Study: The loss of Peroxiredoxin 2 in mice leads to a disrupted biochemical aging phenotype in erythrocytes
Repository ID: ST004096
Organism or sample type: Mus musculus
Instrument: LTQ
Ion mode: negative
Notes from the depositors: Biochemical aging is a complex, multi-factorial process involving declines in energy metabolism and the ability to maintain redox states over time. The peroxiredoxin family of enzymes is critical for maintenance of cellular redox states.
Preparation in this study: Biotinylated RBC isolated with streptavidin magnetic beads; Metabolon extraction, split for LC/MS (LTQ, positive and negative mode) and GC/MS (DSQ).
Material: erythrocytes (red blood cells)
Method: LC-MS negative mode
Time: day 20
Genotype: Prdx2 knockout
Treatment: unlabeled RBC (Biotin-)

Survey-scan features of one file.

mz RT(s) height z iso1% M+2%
474.7 301 8.4e4 1 5 2
412.8 301 3.6e4 - - -
257.2 302 2.7e4 1 20 -
106.4 303 3.6e4 - - -
211.1 304 2.8e4 - - -
447.2 304 1.8e4 1 35 -
279.2 304 8.0e4 1 18 -
271.2 304 6.5e4 1 20 -
330.3 304 3.0e4 - - -
291.9 304 1.9e4 - - -
339.2 305 1.1e5 1 23 -
377.7 306 4.7e4 1 20 -
316.2 306 2.2e4 - - -
341.1 307 2.2e4 - - -
277.1 307 7.1e5 1 18 -
338.7 307 3.0e5 1 14 -
337.9 307 4.7e4 - - -
194.2 307 4.5e4 1 18 -
185.2 307 3.7e4 - - -
106.2 307 3.6e4 - - -
149.2 308 6.6e4 - - -
310.2 308 3.0e4 - - -
353.3 308 2.1e4 1 32 -
310.8 308 3.9e5 1 16 -
249.2 308 3.5e5 1 20 3
742.2 309 1.5e5 1 39 14
263.2 309 2.5e4 - - -
301.0 309 2.3e4 1 25 -
370.7 309 2.2e4 - - -
362.8 310 4.1e4 - - -
367.3 310 8.1e4 1 22 -
378.8 310 2.2e4 - - -
266.4 310 1.9e4 - - -
290.2 311 2.3e4 - - -
124.1 311 5.4e4 - - -
402.2 312 3.5e4 - - -
463.7 312 3.4e4 1 25 -
305.3 312 2.0e4 1 27 -
355.3 312 1.7e4 - - -
222.4 312 2.9e4 - - -
241.2 312 2.2e4 - - -
381.3 313 3.4e5 1 25 -
399.2 313 2.1e4 - - -
770.2 313 1.9e4 1 62 -
404.3 313 1.9e4 - - -
398.2 313 1.8e4 - - -
199.2 313 5.0e5 1 16 -
330.7 313 2.8e4 - - -
367.3 313 2.6e4 - - -
106.0 313 1.8e4 - - -
646.1 314 1.1e5 1 38 12
632.1 314 2.2e4 1 37 -
295.3 314 2.4e4 - - -
269.3 315 4.1e4 - - -
760.4 315 2.6e4 1 37 28
387.1 315 2.3e4 - - -
456.4 315 6.3e5 1 21 -
412.9 315 1.0e5 1 31 -
395.3 315 4.6e4 1 37 -
474.5 315 4.0e4 - - -
453.3 315 3.2e4 1 43 -
473.5 315 2.6e4 - - -
488.4 315 2.4e4 1 23 -
443.3 315 1.9e4 - - -
265.3 316 5.0e4 - - -
357.1 316 3.3e4 - - -
397.3 316 3.3e4 - - -
419.0 316 3.2e4 - - -
417.2 316 3.0e4 - - -
326.5 316 2.5e4 - - -
791.9 316 2.3e4 1 43 18
418.3 316 2.2e4 - - -
297.3 316 1.2e5 1 21 -
296.4 316 6.2e4 - - -
250.4 316 3.3e4 - - -
730.4 316 2.2e4 1 45 -
197.2 316 1.7e4 - - -
225.2 316 6.1e4 1 17 -
238.3 316 1.8e4 - - -
103.2 317 1.8e4 - - -
415.2 317 1.7e4 - - -
213.2 317 3.2e7 1 13 1
426.8 317 1.8e6 1 15 -
258.9 317 5.5e5 1 22 2
425.8 317 1.3e5 - - -
328.3 317 7.5e4 - - -
274.0 317 4.9e4 1 24 -
372.2 317 4.4e4 - - -
272.8 317 3.6e4 - - -
113.1 317 2.9e4 - - -
422.8 317 2.4e4 - - -
411.3 317 2.0e4 - - -
182.2 317 1.9e4 - - -
764.5 317 1.7e4 1 50 -
348.6 317 1.7e4 - - -
449.4 317 1.7e4 - - -
277.2 318 2.4e5 - - -
106.3 318 5.5e4 - - -
846.2 318 2.5e4 - - -
439.4 318 1.9e4 - - -
